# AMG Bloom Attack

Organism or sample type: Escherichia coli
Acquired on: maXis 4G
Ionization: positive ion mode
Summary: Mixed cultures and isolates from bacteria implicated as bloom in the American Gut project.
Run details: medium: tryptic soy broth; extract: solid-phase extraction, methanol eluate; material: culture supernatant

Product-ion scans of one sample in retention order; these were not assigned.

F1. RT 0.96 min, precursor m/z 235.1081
strong (>30%): 120.0797 207.1122 235.1110
medium (5-30%): 84.0814 86.0951 110.0705 113.0328 121.0795 144.0783 156.0791 160.0768 162.0917 189.1057
weak (<5%): 83.0562 87.0539 91.0531 95.0583 105.0692 111.0712 118.0615 119.0755 122.0694 129.1004 132.0795 144.0495 147.1130 159.0964 161.1032 172.0744 178.0583 179.1021 187.0849 190.0845 190.1238 191.1126 208.1126

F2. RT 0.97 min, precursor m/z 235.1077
strong (>30%): 120.0798 207.1123 235.1086
medium (5-30%): 86.0951 87.0536 91.0525 110.0700 121.0829 136.0772 144.0802 147.1161 162.0893 189.1035 208.1135
weak (<5%): 84.0782 85.0351 109.0735 114.0414 116.0671 128.1053 129.1004 144.0527 147.0903 160.0727 170.0925 173.1188 175.0780 178.0710 187.0811 188.0771 190.0875 193.0909 197.1263 203.0889 217.0978 223.1558

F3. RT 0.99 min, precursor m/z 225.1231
strong (>30%): 84.0431 86.0959 134.0955 161.1066 197.1284 225.1246
medium (5-30%): 84.0793 113.1061 120.0764 121.0815 129.0656 130.0859 135.0972 144.0795 147.0911 151.1244 179.1171 198.1340
weak (<5%): 85.0462 87.1006 101.0736 110.0724 117.0697 119.0691 125.0714 130.0459 133.0752 136.0736 138.1342 154.0692 165.1005 169.1347 189.1023 199.1192 207.1077 208.1059

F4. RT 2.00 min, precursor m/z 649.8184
strong (>30%): 217.1174 314.1697 649.8190
medium (5-30%): 101.0710 110.0703 166.0606 193.1059 204.0787 207.1269 221.1026 235.1176 266.1261 278.1407 285.1030 302.1296 310.1419 315.1734 349.1580 363.1770 391.1707 413.1586 493.2393 493.7408 524.3040 541.7673 647.2708
weak (<5%): 84.0434 129.1020 155.0933 165.0777 181.0973 252.1485 294.1206 316.1762 414.1598 479.2417

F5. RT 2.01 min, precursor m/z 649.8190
strong (>30%): 217.1175 314.1719 649.8197
medium (5-30%): 110.0699 155.0919 165.0786 176.0823 181.0971 193.1088 203.0962 207.1214 221.1042 235.1194 238.1289 266.1239 276.1060 278.1472 285.1027 286.1058 294.1214 310.1391 315.1748 349.1610 363.1771 388.1718 413.1577 493.2300 493.7415 541.7591 542.2585 542.7582 617.8284 647.2833
weak (<5%): 101.0699 204.0767 391.1748

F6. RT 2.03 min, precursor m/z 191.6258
strong (>30%): 86.0947 110.0691
medium (5-30%): 87.0983 111.0736 138.0658 166.0596
weak (<5%): 81.0420 87.0759 93.0452 99.0396 121.0422 122.0715 123.0851 126.0765 132.1003 144.9611 148.0760 152.0735 152.9998 156.0773 160.0674 167.0656 177.0546 178.1301 179.1313

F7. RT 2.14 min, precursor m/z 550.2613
strong (>30%): 110.0699 532.2512 550.2612
medium (5-30%): 86.0952 137.0700 165.0650 173.1277 193.0601 201.1228 227.1132 234.1081 443.2029 533.2543
weak (<5%): 83.0587 93.0431 111.0739 130.0483 138.0701 147.0755 156.0761 166.0652 181.1069 183.0758 194.0621 209.1028 228.1151 235.1106 314.2086 347.1914 401.2396 415.2083 444.2052 461.2144 514.2368 534.2576 547.3059

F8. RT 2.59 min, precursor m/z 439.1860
strong (>30%): 86.0747 183.1051 211.0928 229.0991 324.1500 326.1295 439.1863
medium (5-30%): 116.0414 127.0551 155.0441 184.1081 185.1187 197.0798 212.0960 213.1074 325.1537 327.1337 328.1428 342.1554
weak (<5%): 87.0779 98.0350 110.0421 120.0519 126.0234 136.0420 155.1178 169.0911 209.0790 217.0794 226.0621 230.1030 231.1125 245.1304 249.0977 296.1631 310.1354

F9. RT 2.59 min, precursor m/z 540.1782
strong (>30%): 200.0908 215.0867
medium (5-30%): 86.0745 141.0677 155.0802 183.0685 183.1043 201.0923 211.0918 216.0898 228.0795 230.0580 308.1209 316.1096 409.1448 418.1394 537.1755
weak (<5%): 84.0220 98.0355 101.0463 116.0408 120.0502 126.0237 126.0589 167.0762 169.0928 195.0646 229.0955 245.0703 294.1085 309.1262 312.1133 359.1148 391.1367 519.1654 538.1744

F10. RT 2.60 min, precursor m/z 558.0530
strong (>30%): 360.0140
medium (5-30%): 263.0089 361.0165
weak (<5%): 98.0101 125.9916 171.0640 195.0157 199.0450 264.0114 296.0505 362.0182

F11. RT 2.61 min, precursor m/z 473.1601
strong (>30%): 229.0985
medium (5-30%): 120.0502 217.0803 230.1013 245.0683 376.1313 473.1605
weak (<5%): 86.0735 183.1038 218.0833 231.1042 246.0712 342.0965 377.1342

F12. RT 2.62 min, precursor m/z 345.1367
strong (>30%): 110.0436 116.0404 223.1010 229.0986 251.0883
medium (5-30%): 86.0744 111.0466 138.0312 166.0207 178.0897 183.1031 211.0919 217.0956 224.1045 230.1017 234.0666 252.0920
weak (<5%): 83.0392 93.0220 95.0359 107.0328 117.0447 123.0240 179.0929 185.1193 206.0777 218.0736 225.1008 231.0905 233.0831 235.0658 253.0938 261.0715 319.1349 324.1483 330.1154

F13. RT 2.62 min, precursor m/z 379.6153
strong (>30%): 102.0289 118.0564 120.0509 143.0820 171.0703 217.0805 227.0467 229.0620 245.0683 268.0996 344.0981
medium (5-30%): 84.0225 116.0408 121.0554 141.0673 169.0568 169.0916 183.0685 194.0777 197.0811 199.0597 218.0821 228.0495 229.0971 246.0718 247.0697 269.1041 316.0891 326.0878 342.0983 345.0997 374.0798
weak (<5%): 115.0581 119.0592 144.0858 172.0713

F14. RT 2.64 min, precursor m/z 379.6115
strong (>30%): 102.0287 118.0551 120.0499 143.0816 171.0698 217.0783 227.0454 245.0650 268.0984 344.0945
medium (5-30%): 84.0218 86.0726 115.0571 116.0403 141.0647 147.0362 169.0526 169.0880 183.0670 185.1166 194.0730 199.0587 213.1029 218.0820 228.0492 229.0582 229.0958 230.0645 244.0655 246.0683 247.0707 269.0938 316.0854 326.0865 342.0940 345.0942

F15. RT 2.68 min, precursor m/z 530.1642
strong (>30%): 229.0972
medium (5-30%): 120.0497 127.0532 155.0423 230.1002 302.0749 376.1283 530.1640
weak (<5%): 86.0738 115.0564 116.0400 128.0565 156.0418 187.0639 217.0782 231.1000 245.0647 256.0784 274.0863 284.0659 303.0711 371.1272 377.1317 399.1032 473.1591 484.1759 512.1588

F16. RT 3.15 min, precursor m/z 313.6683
strong (>30%): 116.0693 178.0605 206.0554 273.1343 301.1293
medium (5-30%): 86.0945 132.0550 160.0498 179.0646 183.1478 188.0456 207.0587 274.1353 302.1340
weak (<5%): 117.0709 118.0395 133.0386 136.0486 161.0540 162.0691 186.0990 187.0610 200.1654 205.0727 211.1450 217.0729 231.0868 255.1240 275.1338 303.1308

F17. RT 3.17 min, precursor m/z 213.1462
strong (>30%): 213.1451
weak (<5%): 86.0961 87.0976 99.0809 107.0818 114.0856 125.0493 125.9809 127.1319 132.0791 135.1142 138.0492 138.1226 143.0730 146.0759 149.1072 155.0824 156.0452 165.0715 168.0754 168.1596 181.0851 184.1439 185.1700 186.0944 195.0952 195.1244 211.1332

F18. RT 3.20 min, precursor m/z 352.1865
strong (>30%): 179.1178 235.1069 352.1865
medium (5-30%): 123.0545 180.1200 194.1149 207.1128 236.1102
weak (<5%): 84.0434 96.0783 99.0769 116.0692 120.0773 124.0748 137.1075 150.0814 152.0720 161.1055 165.0645 165.1051 167.1192 178.0730 179.0718 193.1355 195.1182 237.1130 278.1857 279.2040 307.2105 308.2126 309.2132 334.1414 350.2065

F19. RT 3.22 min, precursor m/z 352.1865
strong (>30%): 179.1167 235.1070 352.1879
medium (5-30%): 116.0714 123.0561 133.0712 154.1243 176.1102 180.1214 193.1367 194.1157 279.2102 306.1486
weak (<5%): 86.0922 122.0920 137.1087 162.1093 164.0961 166.0777 174.1289 182.1309 183.1122 191.1159 205.1189 221.1299 236.1013 252.1094 272.0456 273.1136 273.1351 288.1204 297.0792 307.2009 317.1734 323.1427 350.0808

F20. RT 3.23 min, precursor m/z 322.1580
strong (>30%): 218.1279 274.1519 322.1575
medium (5-30%): 135.0575 162.0626 181.0721 181.1636 219.1328 246.1598 274.1905 275.1583
weak (<5%): 78.0351 98.0567 121.0772 132.0853 133.0762 146.0874 151.0476 158.0714 162.1028 169.0474 174.0554 176.1067 181.1255 189.0635 206.0902 206.1368 208.1427 216.1238 219.1046 224.0990 225.0863 234.1422 246.1254 252.0423 261.1203

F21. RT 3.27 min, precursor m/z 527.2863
strong (>30%): 200.0706 271.1433 299.1389
medium (5-30%): 172.0742 201.0729 229.1540 300.1399
weak (<5%): 86.0943 115.0502 116.0693 117.0666 144.0749 145.0640 154.0645 158.0588 171.0710 173.0800 182.0617 185.0470 186.0542 202.0773 215.1378 230.1592 272.1421 273.1451 296.1350 301.1433 313.1541 365.2112 444.2427

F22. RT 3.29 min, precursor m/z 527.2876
strong (>30%): 200.0703 229.1547 271.1429
medium (5-30%): 116.0700 127.0839 172.0795 185.0475 230.1564 272.1472 299.1391 300.1425 329.1514
weak (<5%): 86.0954 120.0795 155.0800 157.0636 164.1159 166.0644 170.1383 173.1144 201.0752 202.0802 220.1359 223.1059 227.1226 244.1283 273.1459 300.1746 302.1578 315.1476 326.2115 332.2025 383.1966 411.2070 525.2440 527.2806

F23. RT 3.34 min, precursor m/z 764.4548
strong (>30%): 244.1290
medium (5-30%): 147.0745 169.1309 227.1057 229.1535 245.1321 322.1567 422.2665 440.2478 441.2589 521.3351
weak (<5%): 86.0946 120.0807 132.0745 181.1055 197.1408 199.1080 217.1328 226.1195 230.1107 238.1915 252.1378 259.1226 297.1594 315.1158 325.2093 344.1751 423.2748 442.2590 472.2353 522.3397 538.3009 584.3296 595.3036 633.3418 764.4537

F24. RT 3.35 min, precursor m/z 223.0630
strong (>30%): 207.0338 209.0097 223.0614
medium (5-30%): 76.0240 91.0503 93.0445 94.0607 111.0925 138.9898 142.0707 154.0653 166.9658 178.1234 178.1514 180.0700 190.9993 192.0018 194.0773 194.9977 196.9842 205.1859 206.9830

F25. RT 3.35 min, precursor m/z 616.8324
strong (>30%): 84.0426 180.1025 199.1080 251.1738 279.1691 307.1648 344.1799
medium (5-30%): 86.0961 101.0676 116.0725 120.0790 152.1058 181.1043 182.1175 183.1195 209.1295 223.1806 227.1015 228.1059 229.1149 229.1516 245.1189 252.1774 280.1749 308.1605 326.1708 345.1864 404.2187 405.2317 436.7329 437.7345 445.2425 445.7421 493.7717 583.3190 614.3571

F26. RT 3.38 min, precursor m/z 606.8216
strong (>30%): 136.0747 230.1141 344.1843 365.2167 583.3229
medium (5-30%): 84.0431 86.0945 120.0788 133.0604 137.0775 154.1235 155.0811 167.1150 182.1150 183.1497 199.1130 213.0859 217.1345 227.1025 229.1527 231.1159 245.1285 252.1343 253.1905 281.1865 337.2249 342.1820 345.1811 368.2217 368.7268 399.2052 455.2585 472.2452 584.3223 585.3290 594.3247

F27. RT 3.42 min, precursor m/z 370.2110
strong (>30%): 178.0604 206.0555 229.1553 273.1339 301.1299
medium (5-30%): 86.0946 160.0506 183.1499 188.0450 211.1457 230.1575 274.1371 302.1338
weak (<5%): 132.0541 132.1015 133.0385 161.0542 179.0627 180.0629 184.1445 186.0993 187.0623 189.0506 205.0688 207.0585 212.1488 217.0722 231.0857 231.1601 255.1254 275.1339 303.1302

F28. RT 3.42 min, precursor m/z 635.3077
strong (>30%): 357.1813
medium (5-30%): 84.0450 116.0684 120.0784 156.0765 229.1535 230.1064 230.1651 233.1319 242.1512 245.1216 261.1223 344.1816 358.1749 376.1826 389.1762 408.1942 492.2478 520.2501 521.2452
weak (<5%): 112.0868 132.1046 142.0494 197.1177 213.1205 261.0865 261.1833 269.0486 289.1796 304.1363 373.1901 377.1863 384.2236 409.2506 527.2596 632.3373

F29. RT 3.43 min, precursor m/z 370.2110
strong (>30%): 178.0607 206.0560 229.1544 273.1340 301.1295
medium (5-30%): 86.0951 160.0517 183.1511 188.0423 211.1437 230.1578 274.1352 302.1310
weak (<5%): 120.0813 130.0643 132.0544 132.1010 161.0601 179.0639 184.1522 186.0921 205.0676 207.0603 217.0700 228.1015 231.0871 242.1405 255.1222 275.1402 287.1443 303.1368 304.1380

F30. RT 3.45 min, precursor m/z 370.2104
strong (>30%): 178.0603 206.0557 229.1549 273.1344 301.1287
medium (5-30%): 86.0951 132.0999 160.0487 179.0584 183.1475 188.0427 207.0602 211.1433 223.1300 230.1601 269.1375 274.1382 302.1321
weak (<5%): 131.0725 136.0772 140.0859 144.0790 160.0782 162.0685 187.0615 187.1102 209.0951 215.1398 297.2266 298.1430 320.6561 326.0952 327.1674 339.1487 345.1317 357.1688
